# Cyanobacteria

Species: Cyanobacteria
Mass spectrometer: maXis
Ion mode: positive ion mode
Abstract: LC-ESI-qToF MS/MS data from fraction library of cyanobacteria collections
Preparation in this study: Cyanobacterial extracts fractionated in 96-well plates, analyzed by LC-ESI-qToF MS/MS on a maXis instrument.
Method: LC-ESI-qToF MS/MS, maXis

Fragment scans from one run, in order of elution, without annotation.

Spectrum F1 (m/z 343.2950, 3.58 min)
Peak: 240.233 / 100
Peak: 241.236 / 16
Peak: 343.294 / 11

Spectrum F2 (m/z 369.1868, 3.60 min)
Peak: 369.188 / 100
Peak: 269.140 / 13
Peak: 313.958 / 12
Peak: 223.086 / 12
Peak: 337.062 / 12
Peak: 175.037 / 10
Peak: 342.425 / 10
Peak: 240.211 / 10
Peak: 147.067 / 10
Peak: 282.321 / 9
Peak: 301.124 / 9
Peak: 330.112 / 9
Peak: 179.049 / 9
Peak: 350.273 / 9
Peak: 367.140 / 9
Peak: 258.116 / 9
Peak: 342.384 / 9
Peak: 222.947 / 8
Peak: 238.109 / 8
Peak: 281.099 / 8
Peak: 285.144 / 8
Peak: 317.118 / 8

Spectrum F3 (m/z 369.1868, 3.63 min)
Peak: 369.187 / 100
Peak: 269.134 / 20
Peak: 300.110 / 13
Peak: 237.110 / 13
Peak: 321.211 / 11
Peak: 236.098 / 10
Peak: 328.003 / 10
Peak: 301.366 / 10
Peak: 289.160 / 10
Peak: 256.099 / 9
Peak: 351.788 / 9
Peak: 328.103 / 8
Peak: 339.114 / 8
Peak: 152.954 / 8
Peak: 232.922 / 8
Peak: 239.114 / 8
Peak: 292.933 / 8
Peak: 357.188 / 8
Peak: 251.126 / 7
Peak: 218.076 / 7
Peak: 307.090 / 7
Peak: 350.265 / 7

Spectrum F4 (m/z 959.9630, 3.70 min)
Peak: 959.967 / 100
Peak: 224.125 / 11
Peak: 295.096 / 9
Peak: 816.700 / 9
Peak: 787.184 / 9
Peak: 917.565 / 9
Peak: 689.364 / 9
Peak: 849.774 / 8
Peak: 204.079 / 8
Peak: 362.947 / 8
Peak: 376.819 / 8
Peak: 937.446 / 8
Peak: 902.698 / 7
Peak: 420.161 / 7
Peak: 482.781 / 7
Peak: 915.709 / 7
Peak: 287.022 / 7
Peak: 634.688 / 7
Peak: 722.171 / 7
Peak: 733.701 / 7
Peak: 845.653 / 7
Peak: 599.532 / 7

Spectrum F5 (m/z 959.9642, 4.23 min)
Peak: 959.966 / 100
Peak: 120.010 / 7
Peak: 377.217 / 7
Peak: 214.053 / 6
Peak: 826.839 / 6
Peak: 913.489 / 6
Peak: 772.854 / 6
Peak: 222.884 / 6
Peak: 815.688 / 6
Peak: 839.219 / 6
Peak: 203.188 / 5
Peak: 298.942 / 5
Peak: 667.283 / 5
Peak: 698.730 / 5
Peak: 834.750 / 5
Peak: 876.196 / 5
Peak: 937.447 / 5
Peak: 940.894 / 5
Peak: 294.936 / 5
Peak: 828.740 / 5
Peak: 849.589 / 5
Peak: 486.194 / 5

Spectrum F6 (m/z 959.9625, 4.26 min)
Peak: 959.968 / 100
Peak: 729.980 / 9
Peak: 370.199 / 8
Peak: 819.672 / 8
Peak: 568.991 / 8
Peak: 958.435 / 8
Peak: 822.067 / 7
Peak: 869.040 / 7
Peak: 888.172 / 7
Peak: 757.148 / 7
Peak: 758.101 / 7
Peak: 892.900 / 7
Peak: 333.214 / 6
Peak: 226.965 / 6
Peak: 843.340 / 6
Peak: 661.759 / 6
Peak: 706.522 / 6
Peak: 822.107 / 6
Peak: 843.652 / 6
Peak: 553.300 / 6
Peak: 606.262 / 6
Peak: 883.700 / 6

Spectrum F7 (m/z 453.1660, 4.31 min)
Peak: 453.167 / 100
Peak: 329.862 / 7
Peak: 374.281 / 7
Peak: 443.235 / 7
Peak: 445.194 / 7
Peak: 377.283 / 6
Peak: 155.078 / 6
Peak: 210.120 / 6
Peak: 268.313 / 6
Peak: 413.260 / 6
Peak: 450.269 / 6
Peak: 342.086 / 6
Peak: 354.901 / 6
Peak: 154.120 / 5
Peak: 317.168 / 5
Peak: 192.045 / 5
Peak: 451.211 / 5
Peak: 374.893 / 5
Peak: 375.178 / 5
Peak: 113.067 / 5
Peak: 355.058 / 5
Peak: 450.163 / 5

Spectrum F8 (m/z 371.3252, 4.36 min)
Peak: 268.265 / 100
Peak: 269.268 / 26
Peak: 371.323 / 22
Peak: 270.272 / 11
Peak: 210.068 / 7
Peak: 264.120 / 7
Peak: 107.964 / 7
Peak: 255.873 / 6
Peak: 109.102 / 6
Peak: 338.671 / 6
Peak: 219.112 / 6
Peak: 293.207 / 6
Peak: 229.147 / 6
Peak: 303.931 / 6
Peak: 305.147 / 5
Peak: 166.070 / 5
Peak: 318.960 / 5
Peak: 313.943 / 5
Peak: 331.081 / 5
Peak: 369.173 / 5
Peak: 190.965 / 5
Peak: 212.916 / 5

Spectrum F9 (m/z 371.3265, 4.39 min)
Peak: 268.263 / 100
Peak: 269.264 / 34
Peak: 268.315 / 8
Peak: 294.958 / 8
Peak: 133.070 / 7
Peak: 254.064 / 7
Peak: 295.185 / 7
Peak: 310.834 / 6
Peak: 328.111 / 6
Peak: 203.914 / 6
Peak: 288.924 / 6
Peak: 191.072 / 6
Peak: 235.255 / 6
Peak: 350.151 / 6
Peak: 326.908 / 6
Peak: 137.134 / 5
Peak: 233.029 / 5
Peak: 369.196 / 5
Peak: 172.173 / 5
Peak: 326.199 / 5
Peak: 350.277 / 5
Peak: 176.904 / 5

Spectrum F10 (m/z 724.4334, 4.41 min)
Peak: 437.191 / 100
Peak: 438.195 / 44
Peak: 439.197 / 10
Peak: 233.117 / 8
Peak: 468.888 / 8
Peak: 676.869 / 7
Peak: 158.976 / 7
Peak: 264.930 / 7
Peak: 714.405 / 7
Peak: 304.126 / 6
Peak: 436.102 / 6
Peak: 453.221 / 6
Peak: 312.095 / 6
Peak: 438.247 / 6
Peak: 493.904 / 6
Peak: 352.950 / 6
Peak: 649.799 / 6
Peak: 216.919 / 6
Peak: 373.076 / 6
Peak: 453.155 / 6
Peak: 456.312 / 4

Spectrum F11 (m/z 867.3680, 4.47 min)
Peak: 453.166 / 100
Peak: 454.171 / 39
Peak: 455.165 / 19
Peak: 456.171 / 9
Peak: 437.194 / 7
Peak: 453.115 / 6
Peak: 181.098 / 6
Peak: 407.871 / 6
Peak: 420.104 / 6
Peak: 438.196 / 6
Peak: 727.665 / 6
Peak: 818.789 / 6
Peak: 856.075 / 5
Peak: 310.238 / 5
Peak: 390.046 / 5
Peak: 750.035 / 5
Peak: 802.683 / 5
Peak: 491.801 / 5
Peak: 455.020 / 5
Peak: 816.717 / 5

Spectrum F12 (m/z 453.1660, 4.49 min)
Peak: 453.169 / 100
Peak: 341.205 / 2
Peak: 439.317 / 2
Peak: 233.099 / 2
Peak: 413.267 / 2
Peak: 451.211 / 2
Peak: 166.063 / 2
Peak: 181.052 / 2
Peak: 358.264 / 2
Peak: 414.279 / 2
Peak: 235.133 / 2
Peak: 252.139 / 2
Peak: 423.219 / 2
Peak: 117.070 / 2
Peak: 450.104 / 2
Peak: 451.355 / 2
Peak: 435.259 / 2
Peak: 451.241 / 2
Peak: 451.270 / 2
Peak: 252.032 / 2
Peak: 339.305 / 2
Peak: 451.300 / 2
